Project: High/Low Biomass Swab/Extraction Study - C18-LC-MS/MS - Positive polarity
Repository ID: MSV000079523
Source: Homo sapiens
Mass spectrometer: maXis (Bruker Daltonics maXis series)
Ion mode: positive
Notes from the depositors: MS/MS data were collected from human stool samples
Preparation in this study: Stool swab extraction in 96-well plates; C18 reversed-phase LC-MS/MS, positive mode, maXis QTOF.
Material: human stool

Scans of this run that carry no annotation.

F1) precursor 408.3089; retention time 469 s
81.0172 <335>
99.0390 <348>
171.0750 <329>
175.1163 <290>
178.1210 <367>
194.1450 <387>
197.2070 <297>
220.1697 <290>
221.1748 <535>
222.1866 <335>
240.1016 <387>
245.2148 <290>
249.2130 <297>
250.1761 <528>
257.0417 <432>
261.1122 <348>
266.1708 <354>
277.1045 <290>
281.2174 <374>
283.2699 <522>
348.3255 <322>
360.3287 <503>
363.3034 <335>
363.3451 <322>
364.3235 <329>
389.2039 <406>
389.3059 <329>
406.3233 <999>

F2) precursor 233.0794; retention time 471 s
125.1115 <228>
127.1322 <247>
160.9879 <166>
172.0962 <586>
173.0979 <131>
185.8882 <162>
194.1204 <123>
214.0999 <139>
225.1183 <177>
226.7920 <127>
231.1603 <139>
233.0793 <999>

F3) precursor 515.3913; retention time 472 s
89.0610 <117>
117.0894 <94>
124.0861 <130>
133.0848 <117>
146.0925 <108>
173.0767 <123>
180.0872 <122>
195.2077 <96>
224.0487 <110>
225.1094 <99>
255.0981 <113>
261.1929 <105>
268.1144 <93>
270.0746 <101>
291.2717 <115>
306.1668 <101>
337.1115 <94>
377.2174 <94>
414.3398 <98>
419.3713 <98>
476.3134 <96>
477.3231 <171>
483.3877 <108>
499.3885 <96>
505.8605 <98>
507.3462 <110>
513.3676 <115>
515.3925 <999>

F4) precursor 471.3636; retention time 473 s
150.0988 <67>
177.1639 <73>
187.1152 <70>
193.1379 <62>
203.1025 <74>
210.1181 <80>
213.1638 <67>
221.1371 <76>
233.0803 <83>
235.1855 <87>
241.1336 <65>
254.1365 <63>
313.2812 <69>
331.2159 <68>
335.1899 <63>
344.7465 <85>
351.7029 <99>
366.3300 <65>
375.3463 <68>
407.3233 <63>
425.3586 <69>
426.3440 <64>
452.3235 <71>
453.3295 <64>
460.8346 <69>
463.8294 <117>
469.3662 <97>
471.3658 <999>

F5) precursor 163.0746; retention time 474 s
103.0499 <394>
105.0322 <657>
122.0567 <256>
124.0350 <289>
156.1558 <59>
163.0720 <999>

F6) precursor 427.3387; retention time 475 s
107.0888 <120>
110.0992 <104>
111.0819 <116>
116.1036 <113>
125.1288 <124>
133.1073 <100>
137.1355 <93>
139.1475 <125>
149.1301 <102>
155.1105 <100>
175.1438 <111>
177.1689 <84>
189.1601 <91>
231.2048 <82>
281.1503 <88>
299.1892 <90>
310.3197 <93>
351.2141 <104>
359.1462 <93>
365.0975 <91>
366.1810 <90>
393.2537 <100>
407.3026 <165>
408.3465 <82>
409.2630 <88>
425.2941 <97>
425.3665 <84>
427.3395 <999>

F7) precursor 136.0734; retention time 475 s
118.0635 <288>
136.0762 <999>

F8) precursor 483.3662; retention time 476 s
95.0847 <223>
107.0827 <188>
111.0505 <90>
125.0950 <290>
133.0821 <95>
153.0949 <102>
166.0876 <112>
171.1044 <145>
172.0981 <91>
227.1280 <138>
232.9677 <100>
239.2332 <202>
242.1450 <93>
254.0992 <104>
297.1637 <117>
337.1017 <109>
338.1129 <97>
359.2405 <100>
368.1583 <107>
376.3595 <93>
403.8871 <91>
408.3746 <90>
427.3655 <107>
440.1393 <121>
467.2520 <116>
480.3254 <110>
481.3492 <228>
483.3686 <999>

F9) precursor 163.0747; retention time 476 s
105.0341 <449>
134.1140 <184>
141.9855 <174>
146.0728 <342>
146.0992 <127>
163.0773 <999>

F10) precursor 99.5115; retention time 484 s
97.0096 <999>
99.5125 <833>

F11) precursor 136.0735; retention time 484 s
94.0632 <195>
117.9579 <172>
136.0757 <999>

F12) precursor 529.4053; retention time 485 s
114.0903 <44>
137.1334 <47>
145.1134 <63>
151.1139 <57>
152.1152 <39>
173.1227 <54>
208.1745 <63>
227.1301 <40>
228.1320 <57>
239.0492 <39>
243.1644 <41>
245.2304 <46>
301.2119 <41>
360.2706 <46>
363.6939 <53>
370.9452 <39>
421.3539 <46>
453.2882 <50>
471.2798 <47>
474.3882 <60>
485.3459 <53>
487.3892 <45>
498.3753 <55>
510.4305 <45>
526.3893 <41>
526.8349 <46>
527.3762 <53>
529.4057 <999>

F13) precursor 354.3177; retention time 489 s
77.0026 <143>
98.0502 <161>
101.0435 <238>
113.0755 <192>
123.0892 <158>
125.0802 <168>
128.1135 <171>
129.0730 <189>
131.0922 <165>
143.1110 <149>
172.0934 <158>
217.0685 <152>
229.1933 <186>
236.0860 <231>
239.1261 <143>
240.0771 <256>
245.2284 <152>
249.2633 <192>
254.0954 <171>
271.2551 <183>
294.3367 <201>
310.3028 <149>
313.2893 <244>
331.2632 <161>
331.3034 <999>
332.3000 <149>
352.3351 <247>
354.3187 <408>

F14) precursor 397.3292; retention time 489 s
106.0628 <75>
141.1012 <71>
141.9953 <62>
150.0916 <82>
155.1116 <68>
160.1337 <78>
175.0086 <76>
179.1783 <66>
191.0273 <71>
192.1418 <65>
201.1663 <68>
227.0522 <60>
233.0197 <68>
270.1004 <85>
283.2349 <68>
289.1208 <69>
291.3087 <65>
300.2638 <65>
334.2475 <88>
339.2426 <68>
350.3397 <163>
353.2036 <75>
353.3717 <63>
367.7052 <72>
377.1398 <86>
395.3743 <79>
395.3849 <71>
397.3279 <999>

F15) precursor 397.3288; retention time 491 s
97.1026 <230>
109.1024 <174>
119.0856 <237>
130.0879 <144>
137.1334 <190>
148.1202 <150>
149.1286 <187>
158.9884 <180>
175.0164 <184>
181.0487 <160>
196.1252 <187>
204.1750 <180>
206.0628 <147>
241.2027 <281>
241.2305 <184>
275.1161 <157>
296.1335 <147>
296.2943 <194>
317.1626 <164>
337.1014 <247>
338.1082 <170>
353.3417 <154>
366.1588 <170>
378.3530 <200>
379.3592 <190>
379.7814 <154>
381.2784 <170>
397.3305 <999>

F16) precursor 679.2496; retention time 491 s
337.1054 <464>
337.1654 <43>
338.1090 <86>
365.1359 <999>
366.1404 <164>
367.1369 <62>
459.3304 <60>
495.2649 <42>
663.4547 <66>
676.4628 <62>

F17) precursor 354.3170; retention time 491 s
77.0077 <191>
81.0693 <235>
83.0892 <272>
95.0146 <169>
97.1015 <191>
99.0613 <329>
101.0422 <282>
102.0391 <157>
103.0579 <200>
113.0372 <175>
113.0797 <407>
117.0669 <172>
131.0852 <150>
132.0932 <147>
135.1221 <147>
147.0863 <166>
219.1765 <157>
241.0667 <169>
267.1673 <179>
295.2717 <144>
297.1674 <182>
301.2530 <144>
313.2951 <310>
331.3026 <999>
332.3045 <460>
332.3637 <179>
352.1502 <235>
354.3190 <808>

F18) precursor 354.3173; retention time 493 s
99.0638 <294>
101.0442 <263>
103.0601 <228>
113.0787 <403>
114.0893 <217>
115.0572 <186>
123.1135 <205>
127.0895 <197>
131.0878 <236>
135.0836 <186>
141.1060 <228>
145.1087 <221>
182.1634 <186>
197.2295 <217>
212.2448 <275>
231.1027 <283>
261.2281 <194>
275.2384 <217>
293.2566 <209>
313.2894 <349>
313.3210 <260>
314.2980 <244>
331.3044 <899>
331.4008 <205>
332.3088 <345>
335.1684 <197>
350.3138 <190>
354.3166 <999>

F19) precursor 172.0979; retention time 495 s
87.0401 <491>
114.0915 <341>
124.9535 <301>
154.1228 <404>
155.1141 <412>
172.1003 <999>

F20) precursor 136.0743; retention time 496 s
135.0066 <581>
135.0711 <549>
135.0944 <377>
136.0723 <761>
136.0866 <999>

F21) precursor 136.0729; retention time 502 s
87.9867 <307>
109.0608 <324>
136.0761 <999>

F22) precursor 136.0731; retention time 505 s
81.0694 <135>
105.0068 <16>
110.0618 <181>
132.0591 <16>
136.0767 <999>

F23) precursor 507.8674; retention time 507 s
85.1033 <300>
89.0615 <500>
99.1182 <300>
177.1126 <589>
188.1038 <305>
199.1236 <379>
200.1355 <321>
208.1430 <358>
233.1351 <399>
254.1372 <599>
261.1079 <873>
270.1429 <389>
287.1835 <321>
331.2306 <305>
336.2519 <342>
359.7690 <294>
371.2248 <336>
373.2148 <999>
373.7225 <321>
380.7701 <305>
415.2828 <347>
467.3493 <373>
499.3541 <326>
499.8572 <347>
500.3303 <305>
500.4503 <363>
506.3475 <321>
507.8701 <510>

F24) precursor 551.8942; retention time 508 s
89.0598 <617>
97.0996 <317>
133.0842 <595>
141.1672 <366>
144.0709 <317>
188.0955 <322>
230.1543 <300>
240.0892 <311>
254.1391 <333>
277.2133 <295>
292.2187 <306>
298.1692 <300>
309.1410 <355>
327.2908 <366>
329.1097 <366>
337.1024 <355>
337.1547 <328>
347.2391 <322>
365.1588 <311>
367.2857 <344>
403.2487 <349>
417.7466 <322>
468.3793 <339>
525.2902 <470>
541.8814 <300>
543.3871 <437>
544.3825 <666>
551.8931 <999>

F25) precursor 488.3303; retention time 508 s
87.0419 <183>
133.0871 <310>
135.0754 <125>
172.0958 <135>
173.0754 <139>
173.1460 <122>
199.1298 <130>
210.1087 <151>
210.1244 <135>
217.1152 <120>
232.1282 <135>
261.1036 <199>
293.1915 <122>
351.2043 <154>
351.7364 <149>
391.1929 <151>
411.7491 <183>
437.2249 <142>
449.3397 <132>
450.4142 <132>
451.3035 <137>
469.3506 <127>
477.8445 <166>
478.3528 <187>
478.8544 <120>
482.2801 <139>
486.3482 <204>
488.3316 <999>

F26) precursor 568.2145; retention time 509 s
80.9459 <132>
107.0458 <240>
133.0836 <160>
134.0888 <175>
153.0803 <149>
172.0933 <260>
183.1009 <143>
212.1461 <157>
247.9998 <152>
251.1186 <135>
252.7248 <157>
254.0998 <386>
285.2459 <169>
289.1104 <169>
293.1779 <140>
298.1383 <163>
310.8703 <166>
337.1061 <999>
338.1039 <384>
338.1996 <135>
365.1360 <240>
366.1283 <298>
435.6591 <166>
453.3769 <175>
529.3262 <155>
532.3847 <137>
562.9095 <195>
566.3333 <166>

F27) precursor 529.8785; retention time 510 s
89.0607 <525>
133.0842 <615>
166.0903 <325>
166.1313 <227>
172.1037 <255>
177.1069 <251>
177.1427 <266>
230.1543 <266>
232.1263 <631>
240.0892 <235>
265.1500 <255>
282.1250 <212>
314.2375 <247>
336.2135 <262>
337.1084 <223>
338.0935 <368>
355.7862 <227>
395.7238 <259>
403.2806 <231>
435.2234 <219>
493.3896 <251>
513.4135 <278>
519.3892 <274>
521.3610 <999>
521.8904 <306>
522.3687 <443>
527.4090 <345>
529.8715 <646>

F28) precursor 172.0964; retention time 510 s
87.0469 <625>
111.0569 <999>

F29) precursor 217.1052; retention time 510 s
80.9495 <111>
90.9789 <172>
105.0332 <111>
144.1068 <152>
158.0747 <121>
158.9583 <111>
172.0933 <116>
188.0873 <96>
199.0989 <58>
217.1061 <999>

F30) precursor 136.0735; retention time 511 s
94.0681 <628>
119.0617 <580>
120.0574 <514>
136.0718 <999>

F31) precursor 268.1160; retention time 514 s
87.0449 <284>
100.1044 <42>
101.0604 <132>
121.0988 <107>
126.0961 <142>
139.1501 <127>
151.1457 <65>
163.0806 <169>
172.0951 <389>
173.0963 <142>
185.9123 <47>
186.1118 <329>
187.8230 <32>
194.0785 <110>
194.2115 <47>
194.8692 <67>
195.0880 <120>
200.1299 <145>
209.1165 <107>
211.2032 <155>
229.2143 <67>
238.2199 <112>
242.1547 <159>
249.1440 <242>
265.2180 <87>
268.1162 <999>

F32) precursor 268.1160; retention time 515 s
85.0648 <156>
87.0465 <162>
101.0596 <132>
103.0601 <120>
113.1304 <74>
134.9999 <144>
141.1626 <107>
149.0583 <138>
165.1234 <144>
171.9422 <147>
172.0952 <647>
173.1017 <236>
186.1129 <745>
186.1999 <31>
187.1153 <95>
206.0830 <107>
208.1030 <80>
209.1022 <126>
211.0907 <101>
225.1225 <162>
226.0737 <199>
227.1003 <242>
240.1449 <104>
249.1473 <129>
253.1709 <123>
266.1840 <184>
268.1164 <999>

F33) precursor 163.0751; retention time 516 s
75.0007 <133>
105.0348 <999>
135.0900 <488>
149.8531 <611>
155.0820 <688>
163.0778 <855>

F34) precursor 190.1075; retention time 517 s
87.0475 <251>
111.0633 <319>
113.8590 <349>
126.0784 <135>
130.0848 <325>
131.0947 <319>
148.1034 <221>
149.0825 <374>
149.1141 <294>
150.0649 <257>
151.1042 <215>
160.1891 <92>
173.1305 <190>
190.1043 <999>

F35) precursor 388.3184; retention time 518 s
87.0420 <114>
129.0537 <101>
133.0802 <114>
149.0235 <416>
167.0365 <318>
175.1165 <86>
184.8865 <131>
218.9856 <88>
221.1593 <159>
223.0111 <111>
238.1219 <144>
262.1319 <159>
284.2264 <119>
285.1355 <98>
287.9456 <78>
304.1245 <116>
327.2480 <116>
342.3124 <151>
346.1955 <106>
347.1987 <111>
347.4173 <83>
356.9915 <106>
358.1946 <88>
369.2205 <81>
372.2677 <78>
386.2446 <108>
386.2993 <86>
388.3207 <999>

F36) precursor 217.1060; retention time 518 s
144.1004 <194>
151.0945 <194>
157.0691 <56>
172.0965 <132>
176.1177 <98>
199.1244 <115>
199.9697 <65>
201.1157 <166>
215.0259 <70>
217.1055 <999>

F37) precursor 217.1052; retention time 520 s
124.1016 <147>
134.0728 <105>
144.0974 <120>
149.1044 <132>
155.0176 <126>
157.0690 <126>
158.0834 <270>
159.0638 <141>
172.0961 <108>
174.1313 <165>
175.1007 <99>
175.1270 <87>
176.9551 <159>
177.0847 <78>
179.1864 <147>
183.1065 <168>
189.1333 <144>
199.0991 <135>
200.0794 <93>
200.0991 <126>
217.1032 <999>

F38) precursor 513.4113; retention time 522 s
99.0468 <49>
127.1453 <43>
142.9681 <45>
149.1333 <37>
184.8834 <36>
185.1376 <46>
193.1930 <46>
214.2012 <49>
217.2029 <47>
233.0771 <62>
237.1132 <44>
254.1062 <41>
255.1610 <46>
257.2008 <47>
261.1377 <39>
294.1180 <44>
317.7929 <54>
328.6913 <58>
365.8960 <38>
366.1423 <44>
373.2305 <36>
411.3172 <44>
440.3648 <49>
457.3349 <41>
494.4500 <37>
511.3204 <41>
511.3903 <71>
513.4129 <999>

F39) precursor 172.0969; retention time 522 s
113.0752 <248>
114.0923 <74>
130.0605 <238>
130.0809 <418>
172.0950 <999>

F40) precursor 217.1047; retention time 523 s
80.9494 <368>
112.0669 <333>
113.8907 <182>
113.9055 <192>
127.0803 <182>
145.0702 <232>
149.1090 <242>
158.0808 <267>
159.0860 <267>
174.1047 <172>
175.0978 <136>
185.0646 <237>
186.0911 <177>
192.0699 <182>
217.1041 <999>

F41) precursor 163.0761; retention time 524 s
83.0614 <530>
105.0292 <550>
122.0655 <470>
122.0853 <290>
135.9717 <430>
145.9529 <290>
146.0603 <410>
147.0936 <390>
163.0784 <999>

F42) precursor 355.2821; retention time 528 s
98.1073 <98>
112.0523 <109>
112.0733 <85>
135.1199 <96>
149.0921 <89>
154.9408 <104>
172.0907 <85>
189.1085 <82>
201.1606 <111>
208.1745 <69>
217.0655 <107>
221.0320 <85>
226.9533 <91>
261.1637 <87>
268.1369 <115>
282.2887 <72>
283.1813 <111>
288.9922 <65>
292.2630 <76>
296.2122 <78>
332.2263 <82>
333.3216 <111>
335.1790 <70>
336.3375 <74>
353.1885 <106>
353.2894 <96>
353.3571 <209>
355.2811 <999>

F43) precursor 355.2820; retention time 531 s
127.0871 <130>
141.1719 <240>
152.0367 <164>
181.2145 <110>
197.1372 <168>
209.2401 <130>
220.1992 <123>
249.2443 <144>
267.1057 <236>
269.1274 <161>
274.1474 <140>
275.2381 <209>
279.0909 <175>
283.1611 <130>
302.2409 <178>
303.2511 <133>
314.2975 <127>
321.3330 <257>
336.3301 <103>
337.3409 <133>
338.2727 <150>
338.3166 <96>
340.9474 <188>
353.2163 <284>
353.2708 <147>
353.3525 <229>
353.4201 <161>
355.2819 <999>

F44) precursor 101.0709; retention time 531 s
89.0023 <405>
101.0701 <999>

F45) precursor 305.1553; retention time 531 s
113.0647 <165>
117.8909 <46>
135.0945 <46>
158.0847 <124>
164.0697 <151>
189.1221 <122>
197.0786 <146>
207.1230 <100>
223.8757 <203>
244.1356 <43>
247.2020 <97>
251.1595 <108>
261.1507 <122>
262.1477 <175>
263.1369 <127>
287.2372 <108>
299.0865 <46>
303.1126 <162>
303.1403 <108>
303.2338 <173>
305.1538 <999>

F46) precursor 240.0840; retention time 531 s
87.0451 <564>
90.9504 <85>
126.9863 <310>
158.0782 <480>
163.0723 <508>
169.1044 <299>
172.0967 <779>
173.1015 <231>
178.0515 <90>
181.1342 <243>
187.1233 <215>
198.1210 <293>
210.1037 <282>
215.9975 <158>
221.1177 <254>
240.0825 <999>

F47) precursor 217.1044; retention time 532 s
90.9733 <215>
112.0734 <203>
115.0502 <215>
128.9725 <277>
132.0775 <226>
150.9357 <220>
158.0928 <299>
162.0795 <62>
167.9251 <119>
172.0961 <209>
175.0823 <215>
200.1104 <215>
201.1072 <344>
217.1051 <999>

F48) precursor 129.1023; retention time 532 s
84.0812 <186>
129.1021 <999>

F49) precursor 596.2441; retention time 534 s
115.1084 <312>
131.0717 <117>
172.0949 <117>
173.0782 <144>
175.1280 <139>
193.1132 <153>
194.0842 <110>
214.1609 <159>
251.1220 <223>
251.1787 <164>
252.7725 <113>
254.1013 <314>
263.1694 <117>
280.0952 <110>
337.1082 <170>
338.1159 <159>
339.2611 <126>
349.2318 <130>
351.1777 <119>
365.1380 <999>
366.1432 <141>
407.4080 <177>
429.2099 <126>
444.8286 <139>
463.3590 <113>
478.7592 <117>
512.2930 <130>
594.4003 <119>

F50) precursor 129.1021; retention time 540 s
114.0523 <115>
129.1021 <999>

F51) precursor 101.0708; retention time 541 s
85.0411 <377>
101.0725 <999>
